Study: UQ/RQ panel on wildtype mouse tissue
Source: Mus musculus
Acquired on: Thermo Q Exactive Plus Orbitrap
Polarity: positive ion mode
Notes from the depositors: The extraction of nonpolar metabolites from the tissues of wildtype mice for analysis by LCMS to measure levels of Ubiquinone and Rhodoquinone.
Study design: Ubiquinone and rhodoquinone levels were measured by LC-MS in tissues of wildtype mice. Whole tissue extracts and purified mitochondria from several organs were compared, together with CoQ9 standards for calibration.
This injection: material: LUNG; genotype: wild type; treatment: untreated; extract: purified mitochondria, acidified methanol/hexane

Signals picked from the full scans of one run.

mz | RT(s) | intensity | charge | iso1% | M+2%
820.611 | 254 | 2.7e4 | 1 | 68 | -
924.647 | 254 | 2.7e4 | - | - | -
842.637 | 254 | 2.6e4 | - | - | -
643.358 | 254 | 2.5e4 | - | - | -
800.575 | 254 | 2.3e4 | - | - | -
874.631 | 254 | 2.3e4 | - | - | -
622.531 | 254 | 2.0e4 | - | - | -
893.696 | 254 | 2.0e4 | - | - | -
854.568 | 254 | 1.8e4 | - | - | -
944.700 | 254 | 1.2e4 | - | - | -
701.555 | 255 | 3.7e4 | - | - | -
755.554 | 255 | 3.4e4 | - | - | -
710.581 | 255 | 2.9e4 | 1 | 71 | -
815.622 | 255 | 2.7e4 | - | - | -
682.573 | 255 | 2.4e4 | - | - | -
801.602 | 255 | 2.4e4 | - | - | -
881.134 | 255 | 2.2e4 | 2 | 155 | -
865.649 | 255 | 1.9e4 | - | - | -
653.552 | 255 | 1.8e4 | - | - | -
957.716 | 255 | 1.5e4 | - | - | -
616.588 | 255 | 1.3e4 | - | - | -
816.648 | 255 | 3.9e4 | - | - | -
773.593 | 255 | 3.6e4 | - | - | -
602.447 | 255 | 3.2e4 | - | - | -
703.560 | 255 | 3.0e4 | - | - | -
848.644 | 255 | 2.5e4 | - | - | -
837.611 | 255 | 2.5e4 | - | - | -
795.088 | 255 | 2.1e4 | - | - | -
805.604 | 255 | 1.8e4 | - | - | -
919.702 | 255 | 1.7e4 | - | - | -
907.852 | 255 | 1.2e4 | - | - | -
844.630 | 256 | 3.0e4 | - | - | -
882.662 | 256 | 2.4e4 | - | - | -
727.546 | 256 | 1.9e4 | - | - | -
913.699 | 256 | 1.8e4 | - | - | -
903.654 | 256 | 1.7e4 | - | - | -
992.722 | 256 | 1.6e4 | - | - | -
947.699 | 256 | 1.3e4 | - | - | -
884.689 | 256 | 3.6e4 | - | - | -
881.295 | 256 | 3.3e4 | - | - | -
846.637 | 256 | 3.2e4 | - | - | -
799.607 | 256 | 3.1e4 | - | - | -
710.598 | 256 | 2.9e4 | 1 | 70 | -
956.737 | 256 | 2.8e4 | - | - | -
814.647 | 256 | 2.8e4 | - | - | -
713.548 | 256 | 2.6e4 | - | - | -
990.676 | 256 | 2.6e4 | - | - | -
655.376 | 256 | 2.5e4 | - | - | -
604.970 | 256 | 2.3e4 | - | - | -
839.135 | 256 | 2.2e4 | - | - | -
972.725 | 256 | 2.1e4 | - | - | -
983.567 | 256 | 1.8e4 | - | - | -
934.882 | 256 | 1.4e4 | - | - | -
841.555 | 256 | 1.4e4 | - | - | -
774.437 | 257 | 3.3e4 | 1 | 47 | -
803.586 | 257 | 2.7e4 | - | - | -
626.498 | 257 | 2.6e4 | - | - | -
727.416 | 257 | 2.6e4 | - | - | -
841.663 | 257 | 2.4e4 | - | - | -
910.168 | 257 | 1.9e4 | - | - | -
739.615 | 257 | 1.4e4 | - | - | -
900.658 | 257 | 1.3e4 | - | - | -
689.527 | 258 | 4.1e4 | - | - | -
852.121 | 258 | 3.4e4 | - | - | -
893.709 | 258 | 3.4e4 | - | - | -
897.723 | 258 | 3.3e4 | - | - | -
721.565 | 258 | 3.1e4 | - | - | -
938.696 | 258 | 2.3e4 | - | - | -
825.672 | 258 | 2.1e4 | - | - | -
874.643 | 258 | 2.1e4 | - | - | -
908.702 | 258 | 2.0e4 | - | - | -
943.698 | 258 | 1.9e4 | - | - | -
923.626 | 258 | 1.5e4 | - | - | -
638.464 | 258 | 3.6e4 | - | - | -
746.564 | 259 | 3.5e4 | - | - | -
650.552 | 259 | 3.4e4 | - | - | -
704.529 | 259 | 2.9e4 | - | - | -
696.593 | 259 | 2.8e4 | - | - | -
908.689 | 259 | 2.3e4 | - | - | -
939.720 | 259 | 2.2e4 | - | - | -
842.657 | 259 | 2.1e4 | - | - | -
623.554 | 259 | 2.1e4 | - | - | -
819.597 | 259 | 2.1e4 | - | - | -
637.549 | 259 | 1.8e4 | - | - | -
698.030 | 259 | 1.5e4 | - | - | -
969.695 | 259 | 1.3e4 | - | - | -
959.698 | 259 | 1.3e4 | - | - | -
700.558 | 259 | 4.0e4 | - | - | -
618.483 | 259 | 3.5e4 | - | - | -
756.593 | 259 | 3.2e4 | - | - | -
654.581 | 259 | 3.1e4 | - | - | -
883.701 | 259 | 2.7e4 | - | - | -
887.671 | 259 | 2.5e4 | - | - | -
688.404 | 259 | 2.2e4 | - | - | -
901.650 | 259 | 1.8e4 | - | - | -
653.322 | 259 | 1.8e4 | - | - | -
678.577 | 259 | 1.7e4 | - | - | -
878.672 | 259 | 1.7e4 | - | - | -
945.700 | 259 | 1.6e4 | - | - | -
625.554 | 259 | 1.5e4 | - | - | -
